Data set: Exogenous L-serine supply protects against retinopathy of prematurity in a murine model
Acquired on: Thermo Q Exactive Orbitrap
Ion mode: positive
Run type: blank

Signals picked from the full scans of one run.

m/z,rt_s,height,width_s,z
124.937,801,6.0e3,10,-
212.094,801,6.0e3,24,-
263.087,803,1.3e4,10,-
381.918,803,9.0e3,33,-
245.076,803,8.3e3,11,-
461.884,803,7.8e3,21,-
187.143,803,6.6e3,70,-
230.139,803,6.2e3,14,-
134.045,803,5.8e3,14,-
343.933,804,1.0e4,29,-
283.966,804,8.5e3,31,-
106.053,804,7.6e3,39,-
134.117,804,6.2e3,11,-
137.046,804,6.0e3,21,-
179.063,804,5.9e3,18,-
218.984,805,1.8e4,143,-
175.082,805,1.4e4,11,-
298.052,805,1.1e4,10,-
453.084,805,6.5e3,10,-
138.091,805,6.3e3,25,-
152.107,805,5.9e3,22,-
88.040,805,5.8e3,8,-
182.081,805,5.8e3,8,-
431.101,807,4.5e4,12,-
449.076,807,3.0e4,11,-
118.086,807,2.4e4,29,-
222.979,807,1.7e4,29,-
465.050,807,1.3e4,11,-
154.133,807,7.9e3,146,-
111.117,807,7.7e3,70,-
164.920,807,7.3e3,19,-
356.886,807,6.7e3,18,-
263.967,807,6.4e3,26,-
184.060,807,6.0e3,10,-
146.948,808,1.2e4,14,-
101.060,808,8.7e3,50,-
300.956,808,7.5e3,21,-
97.065,808,7.1e3,528,-
356.952,808,6.9e3,19,-
100.040,808,6.4e3,33,-
133.061,808,6.2e3,17,-
255.938,808,6.1e3,25,-
240.990,809,3.8e4,26,-
318.967,809,1.7e4,25,-
352.117,809,8.3e3,7,-
192.032,809,6.4e3,14,-
316.865,811,1.5e4,21,-
260.964,811,1.4e4,26,-
190.126,811,9.7e3,63,-
340.930,811,8.2e3,21,-
340.883,811,6.8e3,12,-
380.857,811,5.8e3,11,-
161.096,811,5.8e3,30,-
300.891,812,2.1e4,25,-
360.857,812,9.5e3,18,-
292.894,812,9.1e3,96,-
215.175,812,6.9e3,26,-
276.920,814,4.5e4,23,-
278.974,814,2.6e4,23,-
293.083,814,9.4e3,6,-
439.141,814,9.1e3,40,-
246.079,814,9.0e3,22,-
384.114,814,7.1e3,45,-
304.247,814,6.5e3,14,-
416.372,814,6.2e3,12,-
257.954,814,6.1e3,23,-
120.081,815,9.3e3,212,-
332.915,815,7.8e3,22,-
178.958,815,7.3e3,39,-
292.120,815,7.0e3,97,-
242.907,815,6.9e3,6,-
94.066,815,6.9e3,113,-
354.897,815,6.7e3,12,-
252.996,815,5.9e3,28,-
250.037,816,7.0e3,18,-
172.071,816,6.6e3,6,-
217.949,816,6.2e3,15,-
136.075,816,6.1e3,8,-
110.060,816,5.9e3,83,-
421.102,818,9.9e3,22,-
212.094,818,8.3e3,10,-
88.436,819,6.4e3,25,-
200.183,820,8.7e3,18,-
192.159,820,6.5e3,15,-
289.161,820,5.9e3,91,-
484.115,822,1.5e4,11,-
657.122,822,1.4e4,10,-
556.136,822,1.2e4,8,-
87.100,822,6.8e3,15,-
308.080,823,3.6e4,7,-
185.070,823,3.3e4,22,-
651.115,823,2.9e4,10,-
367.138,823,1.4e4,12,-
364.063,823,1.0e4,11,-
382.073,823,8.5e3,12,-
278.572,823,6.9e3,6,-
184.764,823,6.7e3,10,-
263.049,825,4.7e4,17,1
144.951,825,2.3e4,7,-
372.123,825,2.1e4,12,-
326.056,825,1.8e4,7,-
97.040,825,8.1e3,248,-
221.736,825,6.5e3,47,-
276.166,825,6.4e3,32,-
184.760,825,6.0e3,8,-
183.389,825,5.9e3,14,-
286.086,826,5.2e4,18,-
262.126,826,8.8e3,22,-
207.058,826,8.7e3,24,-
140.010,826,8.7e3,46,-
188.175,826,8.0e3,207,-
194.102,826,6.5e3,46,-
122.071,827,1.1e4,135,-
342.016,827,9.0e3,29,-
222.028,829,4.2e4,32,-
145.014,829,2.2e4,34,-
304.161,829,1.7e4,26,-
210.087,829,1.5e4,11,-
326.013,829,1.1e4,44,-
300.006,829,7.9e3,30,-
284.032,830,3.2e4,30,-
363.998,830,2.7e4,34,-
249.095,830,9.9e3,8,-
304.031,830,8.9e3,28,-
423.965,830,7.8e3,28,-
228.036,830,7.7e3,14,-
84.431,830,7.1e3,92,-
242.105,830,6.2e3,11,-
113.054,833,6.7e3,15,-
243.073,834,2.5e4,19,-
134.027,834,7.4e3,14,-
444.031,836,2.2e4,21,-
245.056,836,2.0e4,12,-
261.030,836,1.4e4,11,-
88.022,836,1.2e4,17,-
262.150,836,1.1e4,58,-
139.050,836,7.7e3,333,-
108.056,836,6.8e3,47,-
290.084,836,6.4e3,6,-
215.016,837,4.2e4,51,-
265.055,837,1.1e4,14,-
290.145,837,9.7e3,26,-
204.043,837,8.5e3,115,-
74.086,837,8.2e3,21,-
230.990,837,6.5e3,29,-
243.206,837,6.1e3,36,-
246.155,838,2.7e4,76,-
145.014,838,2.3e4,4,-
150.055,838,6.0e3,15,-
145.097,840,8.0e3,57,-
184.028,841,4.7e4,14,-
261.155,841,6.0e3,22,-
122.057,841,5.9e3,248,-
151.011,841,5.8e3,83,-
527.157,843,8.2e3,15,-
424.101,843,8.0e3,7,-
406.145,844,1.1e4,10,-
146.948,844,9.7e3,23,-
250.085,844,6.2e3,32,-
141.066,845,6.6e3,25,-
250.093,847,2.9e4,23,-
232.140,847,2.3e4,68,-
262.139,847,1.3e4,10,-
254.160,847,8.5e3,14,-
236.997,847,7.6e3,15,-
200.183,847,6.9e3,51,-
298.096,848,1.2e4,23,-
217.950,848,7.0e3,116,-
188.073,848,7.0e3,33,-
258.975,848,6.5e3,46,-
368.016,849,8.5e3,10,-
360.857,849,8.3e3,110,-
101.060,849,7.7e3,50,-
330.060,851,2.0e4,11,-
352.042,851,1.2e4,11,-
331.063,851,7.7e3,46,-
100.040,851,6.0e3,43,-
313.033,852,1.1e4,10,-
375.118,852,9.4e3,10,-
309.137,852,8.3e3,28,-
118.032,852,7.2e3,103,-
234.144,852,6.4e3,56,-
314.876,854,1.0e4,164,-
332.915,854,5.9e3,25,-
105.954,855,3.6e4,177,-
258.881,855,6.0e3,28,-
158.922,856,1.5e4,119,-
159.047,856,8.0e3,349,-
112.095,856,5.9e3,15,-
132.047,856,5.8e3,10,-
276.155,858,3.5e4,11,-
164.930,858,2.0e4,117,-
354.897,858,6.6e3,95,-
204.134,858,6.2e3,46,-
356.952,858,6.1e3,51,-
750.561,859,6.3e3,40,-
78.337,859,6.3e3,42,-
371.604,862,4.5e4,10,2
218.149,862,2.8e4,61,-
742.200,862,2.3e4,8,-
